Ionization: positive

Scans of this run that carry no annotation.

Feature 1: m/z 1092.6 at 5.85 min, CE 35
1032.6   100, 1033.5   18, 1074.6   7

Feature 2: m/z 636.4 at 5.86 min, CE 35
435.3   3, 547.4   8, 576.4   100, 577.4   11, 618.4   4

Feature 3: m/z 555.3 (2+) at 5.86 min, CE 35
295.1   19, 325.1   10, 474.4   23, 636.5   100, 637.4   3

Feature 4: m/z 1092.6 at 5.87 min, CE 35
1032.6   100, 1033.5   15, 1074.6   7

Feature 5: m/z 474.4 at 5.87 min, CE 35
385.3   8, 414.3   100, 456.3   4

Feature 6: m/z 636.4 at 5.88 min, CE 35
435.3   3, 547.4   8, 576.4   100, 577.3   8, 618.4   4

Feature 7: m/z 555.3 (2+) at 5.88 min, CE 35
295.0   18, 325.0   10, 457.0   3, 474.3   24, 636.4   100, 637.4   3

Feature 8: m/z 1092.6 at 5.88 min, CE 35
1032.6   100, 1033.6   17, 1074.6   7, 1075.6   3

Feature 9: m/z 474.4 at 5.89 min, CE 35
385.3   7, 414.4   100, 456.3   4

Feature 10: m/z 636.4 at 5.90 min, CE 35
547.4   8, 576.4   100, 577.3   8, 618.4   4

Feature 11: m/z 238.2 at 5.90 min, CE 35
95.1   43, 112.1   31, 220.1   100, 221.2   6

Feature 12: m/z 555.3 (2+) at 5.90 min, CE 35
295.1   18, 325.1   11, 474.3   23, 636.4   100, 637.5   4

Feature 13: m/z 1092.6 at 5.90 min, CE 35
1032.6   100, 1033.6   15, 1074.6   7

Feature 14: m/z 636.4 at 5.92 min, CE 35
547.4   8, 576.4   100, 577.3   9, 618.4   5

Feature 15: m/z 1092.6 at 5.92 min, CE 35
1032.7   100, 1033.6   15, 1074.6   7, 1075.6   3

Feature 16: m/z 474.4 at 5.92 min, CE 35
385.3   8, 413.7   3, 414.3   100, 456.3   4

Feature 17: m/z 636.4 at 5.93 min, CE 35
547.4   8, 576.4   100, 577.4   7, 618.4   4

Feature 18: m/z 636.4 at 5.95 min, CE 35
547.3   9, 576.4   100, 577.3   9, 618.4   5

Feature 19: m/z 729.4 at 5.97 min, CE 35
253.2   6, 255.3   12, 271.3   22, 273.3   12, 363.3   3, 381.3   39, 399.3   100, 417.3   55, 435.3   50, 513.4   6, 531.4   6, 543.3   12, 549.3   3, 561.4   17, 567.2   20, 579.4   6, 597.3   74, 675.4   5, 693.4   4, 711.4   7

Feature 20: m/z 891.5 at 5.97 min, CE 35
253.2   4, 255.3   10, 271.2   9, 273.2   7, 283.2   11, 363.3   6, 381.3   84, 399.3   100, 416.7   3, 417.3   47, 433.3   10, 435.2   25, 513.3   7, 531.4   7, 543.3   16, 549.5   3, 561.3   54, 567.3   7, 579.3   58, 597.3   87, 675.5   5, 693.3   8, 710.7   4, 711.4   12, 728.4   6, 729.4   47, 741.2   4, 758.8   19, 759.5   63, 872.4   4, 873.5   11

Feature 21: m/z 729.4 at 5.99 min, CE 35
253.2   5, 255.3   12, 271.2   21, 273.2   12, 283.2   3, 363.3   4, 381.3   41, 399.3   100, 417.3   56, 435.2   50, 513.3   6, 531.4   6, 543.3   11, 549.3   4, 561.3   18, 567.2   21, 579.3   8, 597.2   78, 675.4   5, 693.4   4, 711.4   9

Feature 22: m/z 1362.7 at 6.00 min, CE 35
397.3   3, 413.3   6, 414.3   5, 415.3   92, 575.3   5, 576.4   8, 577.4   100, 708.3   4, 709.4   22, 738.5   3, 739.4   30, 871.5   29, 900.6   4, 901.6   25, 909.6   7, 1003.6   6, 1032.7   4, 1033.6   52, 1165.6   18, 1195.8   6, 1203.6   15, 1233.6   22, 1309.7   8, 1310.7   5, 1325.4   4, 1327.0   22, 1327.7   46, 1328.5   3

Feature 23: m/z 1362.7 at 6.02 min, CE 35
397.3   3, 413.3   4, 414.4   5, 415.3   84, 575.5   4, 576.4   6, 577.4   100, 709.3   23, 739.4   27, 871.4   29, 901.5   22, 1003.6   7, 1032.7   3, 1033.6   55, 1165.6   22, 1195.8   5, 1233.7   4, 1309.7   5, 1310.8   3, 1326.9   15, 1327.7   43, 1350.7   4, 1352.7   4

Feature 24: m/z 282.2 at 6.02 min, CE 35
264.2   100

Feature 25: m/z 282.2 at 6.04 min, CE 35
264.3   100

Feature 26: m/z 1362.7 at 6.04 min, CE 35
414.3   3, 415.3   88, 575.4   4, 576.5   6, 577.4   100, 709.5   19, 739.4   29, 871.5   28, 901.5   24, 909.5   4, 1003.5   7, 1032.6   3, 1033.6   48, 1165.7   22, 1195.8   3, 1203.6   6, 1233.7   14, 1308.6   5, 1309.6   9, 1310.7   4, 1327.1   20, 1327.7   32, 1352.7   4

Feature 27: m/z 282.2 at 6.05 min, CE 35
264.3   100

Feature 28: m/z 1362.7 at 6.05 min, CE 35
397.3   3, 413.4   3, 414.4   3, 415.3   90, 577.4   100, 578.0   4, 709.4   25, 739.5   26, 841.5   3, 871.5   33, 901.5   24, 1003.5   7, 1033.6   51, 1165.5   24, 1195.6   8, 1233.7   4, 1309.8   5, 1325.3   4, 1326.7   16, 1327.6   45, 1352.8   7

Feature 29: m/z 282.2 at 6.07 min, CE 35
264.2   100, 265.2   3

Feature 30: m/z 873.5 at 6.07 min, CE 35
273.3   3, 417.4   13, 435.3   11, 579.4   100, 711.5   5, 741.5   3

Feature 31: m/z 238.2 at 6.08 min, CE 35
95.1   42, 112.1   31, 220.2   100, 221.2   4

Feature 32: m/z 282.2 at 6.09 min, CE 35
264.2   100, 265.2   4

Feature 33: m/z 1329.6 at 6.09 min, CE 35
399.4   7, 415.3   5, 416.4   6, 417.3   87, 435.3   4, 561.4   7, 577.3   6, 578.4   8, 579.4   100, 711.4   33, 741.4   19, 873.5   13, 1019.6   9, 1167.6   3, 1197.7   4, 1270.8   4

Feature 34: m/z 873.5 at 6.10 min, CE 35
273.3   3, 399.4   3, 417.4   12, 435.3   12, 578.7   5, 579.4   100, 711.4   5, 741.5   4

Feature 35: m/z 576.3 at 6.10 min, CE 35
255.2   5, 325.1   39, 351.1   4, 413.3   8, 435.2   5, 436.4   3, 439.2   81, 440.1   7, 462.2   100, 488.1   7, 531.2   3, 547.3   5, 557.3   5, 558.3   11, 559.3   5

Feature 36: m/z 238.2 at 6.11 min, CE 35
95.0   46, 112.1   32, 220.2   100, 221.1   4

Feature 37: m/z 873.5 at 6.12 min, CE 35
273.2   4, 417.3   14, 435.3   12, 579.3   100, 711.4   5, 741.4   3

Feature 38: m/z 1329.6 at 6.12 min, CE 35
381.3   3, 399.3   9, 415.3   7, 416.3   6, 417.3   89, 435.3   5, 457.1   4, 561.3   8, 577.3   5, 578.5   6, 579.4   100, 711.4   34, 741.5   20, 873.5   18, 1019.6   9, 1197.7   4, 1292.7   6

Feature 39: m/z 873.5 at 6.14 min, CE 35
273.2   4, 399.3   3, 417.3   14, 435.3   12, 578.5   4, 579.4   100, 711.4   6, 741.4   4

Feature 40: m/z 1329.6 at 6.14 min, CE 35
399.3   9, 415.3   5, 416.3   4, 417.3   92, 435.3   4, 457.1   3, 561.4   7, 577.5   5, 578.4   8, 579.4   100, 711.4   31, 741.4   18, 873.5   11, 1019.5   10, 1197.7   4, 1267.7   4, 1270.7   4, 1271.8   4, 1292.7   5
